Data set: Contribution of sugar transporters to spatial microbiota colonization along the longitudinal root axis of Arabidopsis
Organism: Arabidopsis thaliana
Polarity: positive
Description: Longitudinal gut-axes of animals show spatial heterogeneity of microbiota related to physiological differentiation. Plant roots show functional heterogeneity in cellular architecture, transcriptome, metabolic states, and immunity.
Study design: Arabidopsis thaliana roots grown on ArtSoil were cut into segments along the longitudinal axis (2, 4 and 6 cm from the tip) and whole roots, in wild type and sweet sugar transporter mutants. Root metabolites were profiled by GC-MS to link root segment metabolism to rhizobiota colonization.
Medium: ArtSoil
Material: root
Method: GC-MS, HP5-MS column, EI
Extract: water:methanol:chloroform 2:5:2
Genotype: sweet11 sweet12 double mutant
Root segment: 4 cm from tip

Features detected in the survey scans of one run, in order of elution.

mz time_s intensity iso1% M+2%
144.0 507 3.3e3 - -
114.0 507 2.5e3 - -
158.0 507 2.3e3 - -
100.1 507 5.7e3 - -
219.0 507 2.3e3 21 -
112.0 507 1.8e3 - -
234.0 507 1.6e3 24 -
113.1 507 4.6e3 - -
140.1 507 1.8e3 - -
112.2 507 1.6e3 - -
99.1 507 6.9e3 - -
70.1 507 6.0e3 - -
141.1 507 4.7e3 - -
155.1 507 4.1e3 21 -
97.0 507 2.6e3 - -
84.1 507 6.2e3 - -
183.1 507 1.5e3 - -
129.0 508 6.0e3 - -
157.1 508 2.0e3 - -
173.0 508 1.3e3 - -
228.0 509 7.7e3 23 15
98.0 509 3.1e3 - -
125.1 509 2.4e3 - -
265.0 510 1.4e3 26 -
211.1 510 2.7e3 23 -
205.0 510 1.4e3 24 -
171.1 510 3.3e3 - -
186.0 511 2.6e3 23 -
114.0 514 4.6e3 - -
172.1 514 3.6e3 - -
188.0 514 3.4e3 - -
116.0 514 2.1e3 - -
158.0 514 1.7e3 - -
262.1 514 9.8e3 26 16
88.0 514 2.2e3 - -
144.0 514 1.6e3 - -
87.0 515 4.0e3 - -
189.0 515 2.2e3 - -
259.0 515 3.9e3 27 -
180.0 515 2.7e3 - -
201.1 516 1.8e3 25 -
100.0 517 3.8e3 - -
260.1 517 2.2e3 - -
233.1 517 1.4e3 - -
170.1 517 1.3e3 - -
232.1 517 4.8e3 - -
142.0 517 1.7e3 - -
68.0 518 1.7e3 - -
141.1 518 1.5e3 - -
99.1 518 9.5e3 - -
155.1 518 6.3e3 - -
112.1 518 3.8e3 - -
169.0 518 2.8e3 - -
111.0 518 2.0e3 - -
70.0 519 9.5e3 - -
113.1 519 9.1e3 - -
84.1 519 8.2e3 - -
156.1 519 5.0e3 - -
128.1 519 4.7e3 - -
83.0 519 4.6e3 - -
97.0 519 2.9e3 - -
173.1 519 6.2e3 - -
82.0 519 2.0e3 - -
156.9 519 1.3e3 - -
126.0 519 9.4e3 - -
217.1 519 5.1e3 - -
98.0 519 2.5e3 - -
174.0 519 1.7e3 - -
81.0 519 1.7e3 - -
204.1 519 1.2e4 - -
203.0 519 1.1e4 - -
129.0 519 1.0e4 - -
373.1 519 8.7e3 34 23
219.1 519 7.8e3 - -
101.0 519 6.4e3 - -
220.1 519 3.4e3 - -
88.0 519 3.3e3 - -
293.1 519 3.3e3 33 -
108.0 519 1.9e3 - -
104.0 519 1.1e4 - -
175.0 519 1.0e4 - -
297.2 519 7.6e3 - -
287.0 519 6.4e3 16 6
90.9 519 5.9e3 - -
143.0 519 3.1e3 - -
96.0 519 2.7e3 - -
359.0 519 2.5e3 29 24
93.0 519 2.4e3 - -
144.0 519 1.3e3 - -
239.0 520 1.2e4 23 26
145.0 520 1.2e4 - -
120.0 520 1.1e4 - -
89.0 520 1.1e4 - -
180.0 520 1.0e4 - -
161.0 520 7.9e3 - -
176.0 520 7.2e3 - -
102.0 520 5.8e3 - -
224.1 520 5.7e3 - -
387.1 520 5.3e3 32 19
138.9 520 5.2e3 - -
106.0 520 4.9e3 - -
89.8 520 4.7e3 - -
237.0 520 4.1e3 - -
296.2 520 3.0e3 - -
108.9 520 3.0e3 - -
252.0 520 2.9e3 - -
162.0 520 2.1e3 - -
215.0 520 2.1e3 20 -
281.0 520 1.9e3 - -
311.0 520 1.9e3 - -
187.0 520 1.4e3 - -
171.0 520 1.3e3 - -
295.0 520 2.0e3 - -
91.9 520 1.5e3 - -
95.0 520 1.4e3 - -
280.0 520 1.4e3 - -
224.0 522 3.9e3 - -
254.1 522 3.5e3 - -
238.0 522 2.9e3 - -
146.1 523 6.2e3 - -
286.0 523 5.6e3 24 14
144.0 523 3.6e3 - -
98.0 523 1.9e3 - -
141.1 524 1.5e3 - -
85.1 524 1.0e4 - -
71.1 524 1.2e4 - -
173.0 524 9.2e3 17 -
129.0 524 4.8e3 - -
101.0 524 3.8e3 - -
99.1 524 3.1e3 - -
113.0 524 3.0e3 - -
116.0 524 2.8e3 - -
164.9 525 1.6e3 - -
136.9 525 2.6e3 17 -
181.0 525 9.7e3 12 -
155.0 525 6.9e3 - -
163.0 525 3.2e3 21 -
171.0 526 5.4e3 - -
228.0 527 1.3e3 - -
280.0 527 1.6e3 - -
195.0 527 1.2e3 - -
211.1 527 5.7e3 18 10
83.0 527 2.4e3 - -
265.0 527 1.9e3 22 -
68.0 527 2.9e3 - -
236.0 527 1.9e3 20 -
112.0 527 1.7e3 - -
341.0 528 2.2e3 35 23
231.0 529 4.7e3 22 10
136.0 530 8.0e3 16 6
106.0 530 5.8e3 - -
129.0 532 2.4e3 - -
173.0 532 1.4e3 - -
219.1 532 1.1e4 - -
146.1 532 6.6e3 - -
211.0 532 1.9e3 - -
100.0 532 5.3e3 - -
132.0 532 4.4e3 - -
220.0 532 3.4e3 - -
101.0 532 1.7e3 - -
233.1 532 1.6e3 - -
114.0 532 1.4e3 - -
221.0 532 1.4e3 - -
248.0 532 1.3e3 - -
260.1 532 1.3e3 - -
128.0 532 1.5e3 - -
155.1 533 1.9e3 - -
115.1 534 6.6e3 - -
232.1 534 4.8e3 - -
116.0 534 2.4e3 - -
104.0 534 1.6e3 - -
217.0 534 1.5e3 - -
216.0 534 3.2e3 - -
340.9 536 2.1e3 - -
156.1 536 3.4e3 - -
160.0 536 1.3e3 - -
85.1 536 8.5e3 - -
84.1 536 3.9e3 - -
141.1 536 2.0e3 - -
155.1 536 1.7e3 - -
203.0 540 1.9e3 - -
201.0 540 1.7e3 17 -
117.0 540 6.9e3 - -
119.0 540 1.9e3 - -
112.0 540 3.8e3 - -
256.0 540 2.6e3 18 -
162.0 541 2.1e3 - -
177.0 541 1.7e3 - -
101.0 541 1.7e3 - -
277.0 541 1.4e3 - -
86.0 541 7.8e3 - -
276.1 541 4.4e3 - -
250.1 541 1.9e3 17 -
249.1 542 4.7e3 - -
100.0 542 4.6e3 - -
133.0 542 6.6e3 - -
145.0 542 1.5e3 - -
172.0 542 8.6e3 - -
129.0 542 5.3e3 - -
173.0 542 5.1e3 - -
